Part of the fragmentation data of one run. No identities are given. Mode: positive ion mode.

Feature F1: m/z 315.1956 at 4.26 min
147.080/999|315.195/213|163.075/205|215.143/201|173.096/190
199.112/175|159.080/124|213.127/124|69.070/103|187.112/100
201.127/95|161.096/93|109.102/93|125.096/85

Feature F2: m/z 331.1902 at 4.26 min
159.080/999|201.127/987|175.075/924|147.080/851|243.174/672
203.070/661|95.050/600|331.190/529|187.076/525|271.169/403
229.086/398|289.107/309|229.122/309|173.132/290

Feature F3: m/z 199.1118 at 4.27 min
199.112/999|184.088/793|171.117/252|156.093/216|181.101/131
143.085/114|155.085/68|171.080/65|157.101/58|166.077/55
185.092/51|158.072/39|169.064/30|157.065/24

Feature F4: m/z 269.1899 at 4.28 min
269.190/999|199.112/927|213.127/786|185.096/577|69.070/509
173.096/408|147.080/282|83.086/260|161.096/236|175.112/217
109.101/179|227.143/167|184.088/124|201.127/111

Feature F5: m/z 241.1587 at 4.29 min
185.096/999|199.112/457|69.070/412|241.158/274|170.072/183
183.174/183|57.070/182|198.103/164|184.088/155|171.080/155
95.086/142|109.101/97|71.086/95|213.127/87

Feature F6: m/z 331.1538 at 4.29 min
247.096/999|271.132/417|217.086/173|175.075/170|203.070/144
147.080/141|273.111/113|95.049/106|239.107/100|289.107/90
187.075/82|248.099/76|241.086/71|313.143/70

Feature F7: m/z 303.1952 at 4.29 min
303.194/999|149.060/154|199.111/117|121.101/75|147.080/74
175.075/69|149.096/65|273.148/59|173.059/43|175.112/41
189.091/40|135.117/39|95.086/32|123.117/32

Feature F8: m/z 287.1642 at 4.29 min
287.164/999|201.091/402|69.034/340|111.081/327|137.060/297
177.091/223|237.127/210|167.034/201|189.091/150|109.101/147
163.075/129|269.153/105|243.138/96|215.107/94

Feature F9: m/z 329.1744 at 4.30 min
257.117/999|329.174/695|229.122/614|99.081/407|214.099/389
231.102/361|201.091/321|163.075/296|203.107/280|211.111/275
187.075/222|227.107/211|215.106/208|311.163/159

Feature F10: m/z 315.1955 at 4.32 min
165.127/999|163.075/771|189.091/300|229.122/132|121.101/117
147.080/113|123.117/105|297.184/78|135.080/73|159.080/68
177.091/63|171.080/52|175.075/51|161.096/49

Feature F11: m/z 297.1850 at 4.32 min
297.185/999|135.117/843|189.091/809|203.106/702|147.080/680
163.075/670|177.091/586|213.127/551|199.112/504|211.112/471
279.175/376|147.117/365|227.107/364|95.086/346

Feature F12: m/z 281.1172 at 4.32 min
211.112/999|239.106/356|225.127/301|281.117/179|195.080/118
193.101/96|196.088/92|253.122/87|212.115/83|210.104/74
235.111/72|263.106/59|266.093/52|207.117/46

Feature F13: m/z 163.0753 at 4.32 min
135.080/999|163.075/466|107.086/236|79.055/121|148.052/103
91.055/90|113.964/79|117.070/78|105.070/63|121.065/48
136.084/41|115.055/37|145.065/34|84.960/30

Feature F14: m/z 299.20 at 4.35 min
299.200/999|197.096/412|213.127/325|201.127/309|283.169/269
211.112/269|147.080/231|173.096/215|199.112/210|121.101/208
125.096/204|97.065/200|197.132/173|225.128/170

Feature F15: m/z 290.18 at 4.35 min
203.107/999|163.075/344|177.091/318|204.110/258|201.091/254
137.060/217|189.091/156|191.107/139|271.169/138|185.096/121
215.107/112|99.081/106|171.080/97|178.094/70

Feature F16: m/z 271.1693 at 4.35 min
271.169/999|201.091/778|163.075/578|177.091/538|215.107/463
229.122/281|95.086/269|109.101/222|242.130/222|189.091/195
137.060/190|187.075/186|228.114/165|151.075/164

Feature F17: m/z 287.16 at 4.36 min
273.148/999|231.102/494|287.164/404|201.091/329|189.091/236
231.137/227|185.096/213|187.075/207|145.101/114|173.096/106
163.075/105|227.107/62|202.094/60|217.086/59

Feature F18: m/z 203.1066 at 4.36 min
203.107/999|171.080/322|143.085/230|188.083/79|128.062/55
175.075/41|174.068/32|172.084/26|144.089/16|187.071/10
160.052/9|115.054/9|161.060/9|189.087/7

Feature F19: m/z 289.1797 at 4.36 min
203.106/999|163.075/331|177.091/293|201.091/268|137.059/215
189.091/155|191.106/153|271.169/146|185.096/111|215.106/107
171.080/101|99.081/96|204.110/75|231.137/70

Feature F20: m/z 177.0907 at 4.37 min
177.091/999|145.065/885|117.070/190|146.068/49

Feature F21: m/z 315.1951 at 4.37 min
165.127/999|163.075/811|189.091/289|147.080/229|315.195/180
229.122/143|123.117/137|121.101/123|213.128/118|297.185/116
255.138/115|159.080/114|185.096/110|199.112/101

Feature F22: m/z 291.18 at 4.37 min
204.110/999|203.107/388|178.094/268|164.079/265|202.094/224
163.075/200|272.172/193|177.091/167|137.060/162|205.112/138
190.094/135|192.110/132|138.063/130|216.110/124

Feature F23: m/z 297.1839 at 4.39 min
297.184/999|145.064/480|159.080/292|151.111/96|199.111/87
211.111/79|185.096/58|173.096/56|147.080/55|279.174/53
213.127/52|237.127/51|227.106/50|215.106/48

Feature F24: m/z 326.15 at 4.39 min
311.125/999|64.035/157|227.106/118|326.145/95|312.129/86
269.114/83|176.044/56|151.075/41|137.059/40|64.038/29
162.028/27|241.084/26|175.036/24|228.074/24

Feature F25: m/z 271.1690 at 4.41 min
271.169/999|201.091/785|163.075/570|177.091/508|215.107/486
229.122/283|95.086/252|189.091/231|242.130/224|109.101/210
137.060/198|187.075/195|239.143/171|228.114/166

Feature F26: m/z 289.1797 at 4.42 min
203.107/999|163.075/355|177.091/324|201.091/260|137.060/215
189.091/176|191.107/162|271.169/160|185.096/141|215.107/127
171.080/112|99.081/96|229.122/79|231.138/77

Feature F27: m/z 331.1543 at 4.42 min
271.133/999|187.075/778|171.081/773|211.112/752|253.122/687
175.076/642|185.096/593|239.107/584|299.128/580|257.117/563
203.070/558|225.127/517|159.080/371|229.087/366

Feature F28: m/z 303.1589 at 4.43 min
303.159/999|187.075/372|175.075/334|201.091/309|243.138/303
229.122/299|273.148/298|183.117/295|147.080/291|173.059/228
225.127/220|197.132/189|211.111/182|229.086/174

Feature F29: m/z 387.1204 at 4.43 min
298.108/999|262.071/288|299.111/284|329.082/249|326.138/218
373.073/206|355.179/201|272.091/162|232.060/157|340.153/126
258.076/119|270.076/118|181.086/98|263.073/94

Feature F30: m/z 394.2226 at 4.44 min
98.097/999|311.117/568|182.154/175|312.120/42|171.080/22

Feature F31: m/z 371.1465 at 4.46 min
371.146/999|319.111/38|93.105/37|244.181/34

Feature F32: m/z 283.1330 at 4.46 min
241.122/999|240.114/730|237.127/200|223.112/144|255.137/108
185.096/91|226.099/91|242.125/87|225.091/76|222.104/75
69.034/58|268.109/52|265.122/51|213.127/50

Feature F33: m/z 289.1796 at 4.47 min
203.106/999|163.075/337|177.091/333|201.091/284|137.060/233
189.091/180|271.169/174|191.106/166|215.107/111|99.081/108
185.096/94|171.080/84|229.122/73|231.138/70

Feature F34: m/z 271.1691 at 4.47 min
271.169/999|201.091/746|163.075/552|177.091/493|215.106/418
229.122/327|95.086/270|199.111/246|109.101/199|242.130/193
187.075/185|189.091/184|137.060/172|175.075/164

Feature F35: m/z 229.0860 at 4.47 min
229.086/999|175.039/470|187.039/343|159.044/167|187.075/130
201.054/103|173.060/46|211.075/39|201.091/33|176.042/27
188.042/22|173.095/22|189.054/21|214.062/18

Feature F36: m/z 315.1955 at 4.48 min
147.080/999|159.080/349|315.195/267|213.091/263|187.075/240
163.075/238|171.080/223|241.121/219|199.111/170|213.127/153
173.096/149|185.096/140|69.070/137|199.075/128

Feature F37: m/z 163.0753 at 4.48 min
135.080/999|163.075/793|107.086/653|79.055/259|117.070/190
113.964/172|91.055/121|105.070/108|55.019/89|93.070/80
131.049/70|84.960/63|107.049/61|109.065/57

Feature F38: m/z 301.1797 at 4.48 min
301.179/999|171.080/868|185.096/645|159.080/518|199.111/472
147.080/452|227.143/443|173.096/334|69.070/328|55.055/308
233.117/281|241.159/239|133.065/235|73.065/229

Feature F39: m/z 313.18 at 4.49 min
241.122/999|313.179/977|199.111/763|213.127/735|239.106/475
211.111/397|227.106/373|253.158/371|71.050/253|173.096/242
113.096/242|225.127/216|63.980/213|197.096/207

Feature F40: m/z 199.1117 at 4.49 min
199.112/999|184.088/790|171.117/275|156.093/199|181.101/135
143.085/118|171.080/83|157.101/71|166.078/66|74.097/64
128.951/63|155.085/58|185.092/54|158.073/46

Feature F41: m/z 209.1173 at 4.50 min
194.093/999|178.099/809|193.086/562|181.086/454|209.116/346
179.070/233|162.067/207|177.091/201|151.075/182|121.065/179
166.062/138|163.075/129|133.065/97|135.080/96

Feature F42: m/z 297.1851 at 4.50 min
297.184/999|211.112/865|147.080/798|213.127/741|173.096/597
279.174/564|199.111/553|185.096/475|95.086/361|69.070/357
227.107/354|237.127/339|241.122/286|213.092/284

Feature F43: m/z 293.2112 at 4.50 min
151.112/999|71.086/647|177.127/434|99.081/337|93.070/308
161.096/305|163.111/300|95.086/256|67.055/228|81.070/224
95.050/209|133.101/200|83.086/186|91.055/185

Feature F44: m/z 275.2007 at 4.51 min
275.200/999|121.065/709|159.117/427|161.096/422|71.086/380
133.101/341|119.086/263|99.081/260|105.070/253|95.086/236
91.055/216|93.070/213|257.189/208|201.127/193

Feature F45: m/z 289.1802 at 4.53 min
203.107/999|163.075/352|177.091/329|201.091/260|137.060/187
271.170/178|189.091/172|191.107/171|289.180/144|185.096/124
215.107/120|95.086/97|99.081/94|106.087/90

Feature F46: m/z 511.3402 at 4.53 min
511.340/999|467.350/339|468.353/61

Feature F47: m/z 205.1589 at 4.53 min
175.148/999|123.117/903|145.101/844|81.070/605|205.159/591
187.148/504|105.070/451|119.086/384|173.133/382|131.086/376
95.086/348|83.050/268|107.086/256|133.101/254

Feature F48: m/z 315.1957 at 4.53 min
173.096/999|315.195/865|187.148/347|181.101/258|63.942/235
109.101/225|95.086/222|159.081/222|215.144/218|147.080/215
241.122/207|287.201/206|213.127/186|197.132/165

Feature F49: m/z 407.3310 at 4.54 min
187.148/999|213.164/512|95.086/452|107.086/418|121.101/412
173.132/366|109.101/364|145.101/354|119.086/337|215.179/336
133.101/302|201.164/300|105.070/274|175.148/267

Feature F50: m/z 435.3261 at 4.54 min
201.164/999|159.117/698|107.086/587|175.148/582|213.163/576
95.086/544|119.086/541|145.101/510|187.148/509|173.132/505
199.148/462|133.101/440|189.164/424|435.325/411

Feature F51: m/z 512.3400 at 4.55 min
512.343/999|467.349/194|468.352/90

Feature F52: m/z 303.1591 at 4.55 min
303.159/999|147.080/359|175.075/356|273.148/341|173.059/247
187.075/172|267.211/124|107.086/91|95.086/90|121.101/88
119.085/85|285.220/85|161.060/82|189.091/80

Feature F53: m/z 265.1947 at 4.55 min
195.117/999|265.195/535|223.148/338|181.101/272|157.101/261
209.132/225|171.117/118|183.117/102|222.140/83|169.101/78
196.120/74|131.085/70|95.086/66|236.155/65

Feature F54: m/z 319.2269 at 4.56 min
255.211/999|301.216/807|185.133/757|121.101/742|273.221/572
173.096/564|213.128/542|187.148/520|283.206/482|133.101/470
213.163/429|171.117/427|215.143/411|157.101/402

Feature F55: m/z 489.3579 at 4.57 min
203.180/999|205.158/723|173.133/700|95.086/695|187.148/679
191.143/649|203.142/532|107.086/517|175.148/499|145.101/409
121.101/403|105.070/400|133.101/370|177.164/358

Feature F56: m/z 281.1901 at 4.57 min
281.190/999|225.127/828|211.112/797|239.143/523|173.096/474
197.096/379|199.112/359|187.112/312|95.086/305|197.132/301
109.101/190|147.081/167|185.096/165|161.096/164

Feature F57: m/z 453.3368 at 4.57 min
201.163/999|189.164/819|107.086/779|187.148/769|119.086/752
95.086/740|159.117/719|121.101/670|145.101/629|215.179/527
133.101/499|109.101/455|175.148/419|173.132/402

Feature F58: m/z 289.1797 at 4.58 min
203.106/999|163.075/317|177.091/310|201.091/253|289.179/220
137.060/213|271.169/167|189.091/163|191.106/145|185.096/133
215.106/133|88.076/114|99.081/92|204.110/88

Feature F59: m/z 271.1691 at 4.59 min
271.169/999|169.101/282|97.065/115|159.080/114|145.101/105
83.049/58|213.127/57|185.096/52|211.147/51|197.132/47
211.111/47|253.158/42|183.116/40|235.147/34

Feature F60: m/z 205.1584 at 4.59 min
175.148/999|123.117/900|145.101/893|205.158/685|81.070/558
187.148/522|105.070/494|95.086/450|119.085/410|131.085/403
173.132/347|133.101/271|83.049/244|107.086/234

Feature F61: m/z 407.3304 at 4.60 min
187.148/999|95.086/475|121.101/428|107.086/416|119.086/405
109.101/376|145.101/375|213.163/366|133.101/330|173.132/315
201.163/295|81.070/295|215.179/290|105.070/253

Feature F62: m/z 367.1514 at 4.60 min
186.065/999|63.920/440|251.105/100|300.045/99|187.071/43
349.146/40|211.072/36|81.071/33|95.086/31|226.095/30
171.041/30|105.070/27|83.086/25|157.100/23

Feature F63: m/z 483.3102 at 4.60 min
189.163/999|201.163/749|133.101/659|187.148/643|119.086/608
203.179/473|175.148/462|205.122/437|231.138/433|107.086/364
161.096/358|189.127/357|177.127/354|159.117/344

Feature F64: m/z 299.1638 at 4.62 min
173.096/999|211.111/248|187.111/242|213.127/221|201.127/207
243.174/171|147.080/165|225.127/132|199.111/123|299.163/93
185.096/86|197.096/64|111.080/62|174.099/58

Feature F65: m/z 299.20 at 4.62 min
173.096/999|187.111/238|211.111/230|213.127/197|201.127/182
243.173/170|225.127/127|147.080/108|199.111/100|174.099/75
185.095/73|197.095/52|253.158/50|200.119/50

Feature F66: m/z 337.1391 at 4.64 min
337.139/999|249.088/122|116.971/117|222.051/110|133.100/110
107.085/105|95.086/92|223.057/85|83.085/77|69.070/76
81.070/76|173.132/73|186.817/70|275.307/67

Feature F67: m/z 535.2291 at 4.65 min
147.079/999|223.058/698|161.095/194|223.109/122|207.064/105
187.110/103|253.157/101|125.095/99|213.089/97|199.110/96
225.125/87|295.167/86|211.110/83|149.095/81

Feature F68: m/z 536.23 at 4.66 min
147.079/999|223.059/596|161.095/162|148.083/146|187.111/106
224.063/101|213.089/94|267.172/77|199.111/77|125.095/76
211.111/76|207.064/76|223.111/70|185.095/69

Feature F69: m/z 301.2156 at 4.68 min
301.215/999|149.059/912|161.096/829|199.111/777|175.111/552
147.080/416|215.107/278|189.091/277|227.143/268|213.127/265
97.065/257|109.101/225|241.158/206|121.101/204

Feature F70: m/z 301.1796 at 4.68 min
301.180/999|149.059/103|199.111/95|161.096/90|175.112/73
147.080/51|189.091/32|215.107/32|109.101/30|97.065/29
133.101/26|121.101/25|213.127/25|227.143/25

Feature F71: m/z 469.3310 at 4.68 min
95.086/999|189.163/844|135.117/721|121.101/645|109.101/637
81.070/561|423.326/542|107.086/538|149.132/485|137.132/459
203.179/455|119.086/454|123.117/422|424.329/376

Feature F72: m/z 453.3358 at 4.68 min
201.164/999|189.163/974|95.086/936|119.086/906|107.086/852
121.101/785|159.117/687|187.148/670|133.101/659|109.101/648
145.101/595|431.079/582|215.179/541|175.148/539

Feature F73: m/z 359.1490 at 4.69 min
271.096/999|217.086/553|243.101/377|215.107/121|313.143/87
272.100/85|269.081/76|229.086/73|189.091/54|359.149/48
295.133/41|257.080/36|218.089/35|244.105/29

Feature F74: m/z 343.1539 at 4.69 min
343.154/999|269.117/778|181.101/657|241.122/492|209.096/479
223.112/439|265.159/383|293.153/360|251.106/353|283.133/291
195.117/284|311.127/220|240.232/213|237.091/194

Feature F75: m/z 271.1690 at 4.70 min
271.169/999|169.101/347|145.101/304|97.065/217|159.080/185
119.049/170|201.091/154|215.106/143|211.112/133|243.101/96
185.096/90|83.050/87|173.096/85|253.158/76

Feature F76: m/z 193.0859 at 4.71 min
105.070/999|133.065/819|165.091/631|150.067/321|193.086/276
137.060/271|79.055/149|103.054/125|135.080/119|118.041/106
161.060/90|91.055/78|133.101/62|107.049/59

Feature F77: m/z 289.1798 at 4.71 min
203.106/999|163.075/355|289.179/310|177.091/310|201.091/276
137.060/238|271.169/194|189.091/152|191.107/151|185.096/148
215.107/138|99.081/117|204.110/111|171.080/94

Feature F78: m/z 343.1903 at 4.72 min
265.158/999|293.153/988|241.122/575|239.106/438|199.112/423
283.169/307|224.119/294|269.153/225|240.114/194|241.159/177
275.143/173|223.112/162|227.107/149|343.191/141

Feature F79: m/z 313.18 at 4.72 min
313.179/999|211.112/946|226.135/752|157.101/589|169.101/564
185.096/500|239.142/485|55.055/330|64.052/324|197.096/321
227.106/320|225.127/319|199.111/306|215.107/300

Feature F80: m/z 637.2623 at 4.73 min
426.165/999|205.047/455|411.141/256|204.039/222|637.259/165
477.189/130|213.088/120|189.052/115|244.106/109|427.171/109
216.075/105|229.084/94|245.115/93|425.157/78

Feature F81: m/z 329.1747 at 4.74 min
211.112/999|311.164/746|199.112/742|227.106/561|329.174/490
213.091/475|255.102/445|251.143/415|209.096/362|241.122/335
283.170/327|269.153/323|265.159/304|293.154/304

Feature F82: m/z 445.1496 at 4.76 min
208.109/999|193.086/611|209.044/153|195.101/139|165.091/85
209.113/69|137.060/47|194.089/40|177.091/39|179.070/30
180.078/27

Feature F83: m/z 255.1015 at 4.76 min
213.091/999|185.096/452|199.112/406|227.106/285|209.096/250
237.091/244|255.101/228|183.080/175|195.080/174|171.080/122
181.101/114|212.083/82|184.088/76|214.094/71

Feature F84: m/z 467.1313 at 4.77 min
437.084/999|231.063/295|260.029/254|438.088/131|452.106/106
215.068/31|467.130/29|107.086/27|121.101/21|422.058/20

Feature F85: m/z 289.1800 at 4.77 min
203.107/999|121.065/392|289.180/378|163.075/308|177.091/305
201.091/265|137.060/217|191.106/159|189.091/156|271.169/141
185.096/136|215.106/131|95.086/112|109.101/87

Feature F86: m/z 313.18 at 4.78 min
227.106/999|201.091/862|215.107/767|313.180/698|189.091/586
97.065/439|211.112/438|239.106/380|203.107/370|199.111/351
213.128/351|187.075/345|295.169/325|69.071/320

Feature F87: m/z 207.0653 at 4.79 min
207.065/999|151.075/141|179.070/128|115.964/113|192.041/63
133.975/31|191.033/29|148.052/23|136.052/22|163.039/21
184.969/17|163.075/11|178.062/8|152.078/7

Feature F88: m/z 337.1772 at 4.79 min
337.177/999|52.996/12|147.080/11|330.660/11|291.873/11
218.911/10

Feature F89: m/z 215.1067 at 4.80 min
215.107/999|200.083/740|187.112/453|197.096/328|172.088/234
169.101/165|159.117/150|159.080/118|173.096/92|182.073/72
201.086/70|171.080/64|188.115/46|187.076/44

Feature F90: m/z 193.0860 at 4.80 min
105.070/999|133.065/919|165.091/602|150.067/308|161.060/299
193.086/264|137.060/256|79.055/145|103.055/129|118.041/107
135.080/102|91.055/72|178.062/60|107.049/55

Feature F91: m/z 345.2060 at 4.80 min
163.075/999|217.122/194|211.112/123|189.091/120|203.107/115
215.106/95|177.091/87|199.111/81|225.127/56|55.055/54
229.122/53|164.079/51|277.141/50|295.169/46

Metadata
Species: Euphorbiaceae
MS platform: Q-Exactive Plus
Preparation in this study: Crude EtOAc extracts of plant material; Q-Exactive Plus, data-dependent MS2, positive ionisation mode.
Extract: ethyl acetate
Material: plant crude extract
Method: Q-Exactive Plus, ddMS2, positive mode
Setting: New Caledonia
Title: New Caledonian Euphorbiaceae part1
Repository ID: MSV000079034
